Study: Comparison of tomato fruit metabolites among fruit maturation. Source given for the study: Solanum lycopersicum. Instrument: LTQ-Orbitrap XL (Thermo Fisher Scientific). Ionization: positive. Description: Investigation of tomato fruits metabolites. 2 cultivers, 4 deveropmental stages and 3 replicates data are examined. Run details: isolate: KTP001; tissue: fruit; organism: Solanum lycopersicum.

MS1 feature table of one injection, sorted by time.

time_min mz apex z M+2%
37.84 235.173 4.6e4 - -
37.84 578.241 3.4e4 - -
37.87 126.055 7.5e4 - -
37.87 578.114 3.9e4 - -
38.03 327.127 5.3e4 - -
38.03 578.423 3.6e4 - -
38.09 199.337 5.9e4 - -
38.12 235.177 6.2e4 - -
38.12 578.218 3.4e4 - -
38.22 104.071 5.0e4 - -
38.22 578.141 3.2e4 - -
38.25 327.140 5.9e4 - -
38.25 608.268 4.0e4 - -
38.34 578.231 4.9e4 - -
38.34 171.102 4.4e4 - -
38.34 228.196 4.1e4 - -
38.38 199.335 7.0e4 - -
38.38 578.301 3.8e4 - -
38.38 578.210 3.7e4 - -
38.41 578.416 4.3e4 - -
38.41 578.348 3.8e4 - -
38.41 578.392 3.4e4 - -
38.47 327.132 5.3e4 - -
38.47 578.321 4.3e4 - -
38.47 578.381 3.3e4 - -
38.50 235.177 6.4e4 - -
38.50 327.137 5.0e4 - -
38.50 235.186 4.0e4 - -
38.56 578.566 4.2e4 - -
38.65 578.250 5.5e4 - -
38.65 327.148 4.4e4 - -
38.68 327.162 3.6e4 - -
38.71 578.522 3.6e4 - -
38.74 327.153 5.5e4 - -
38.80 199.337 6.3e4 - -
38.96 252.232 3.3e4 - -
38.96 578.194 3.2e4 - -
38.99 235.186 3.4e4 - -
38.99 152.071 3.2e4 - -
39.05 578.224 4.5e4 - -
39.18 578.261 3.3e4 - -
39.21 578.235 3.4e4 - -
39.24 578.112 3.8e4 3 -
39.27 327.144 4.5e4 - -
39.27 578.470 3.4e4 - -
39.40 327.153 5.1e4 - -
39.43 235.176 6.3e4 - -
39.49 199.332 6.0e4 - -
39.52 227.201 5.8e4 1 -
39.52 195.138 3.7e4 - -
39.55 327.143 4.5e4 - -
39.61 578.359 3.2e4 - -
39.64 578.416 3.5e4 - -
39.71 235.186 5.2e4 - -
39.74 235.177 8.1e4 - -
39.74 327.152 5.7e4 - -
39.77 199.328 5.1e4 - -
39.80 235.184 9.6e4 - -
39.80 578.482 3.4e4 - -
39.80 378.044 3.3e4 - -
39.89 327.137 6.1e4 - -
39.96 213.149 9.2e4 1 -
39.99 181.122 7.4e4 - -
39.99 578.535 4.2e4 - -
39.99 578.575 3.2e4 - -
40.02 327.149 4.4e4 - -
40.18 199.332 7.1e4 - -
40.18 327.156 5.5e4 - -
40.18 578.287 3.5e4 - -
40.18 198.529 3.3e4 - -
40.21 578.271 3.6e4 - -
40.27 130.526 3.8e4 - -
40.33 460.269 2.2e5 1 -
40.33 415.211 1.6e5 1 -
40.33 432.238 6.7e4 1 -
40.33 190.053 3.4e4 - -
40.36 327.160 5.2e4 - -
40.36 190.062 3.2e4 - -
40.39 199.336 6.5e4 - -
40.39 190.060 3.6e4 - -
40.39 578.604 3.4e4 - -
40.39 185.117 3.3e4 - -
40.45 327.155 4.2e4 - -
40.48 578.580 3.5e4 - -
40.51 235.184 8.0e4 - -
40.51 578.437 3.7e4 - -
40.54 327.173 5.6e4 - -
40.60 235.176 5.5e4 - -
40.60 327.177 3.2e4 - -
40.66 268.227 4.7e4 - -
40.69 327.166 4.6e4 - -
40.69 578.359 3.2e4 - -
40.72 106.086 3.9e4 - -
40.75 327.160 5.1e4 - -
40.81 256.227 4.5e4 - -
40.87 199.334 6.4e4 - -
40.87 578.231 4.4e4 - -
40.87 578.176 3.8e4 - -
40.87 578.078 3.4e4 - -
40.87 578.193 3.4e4 - -
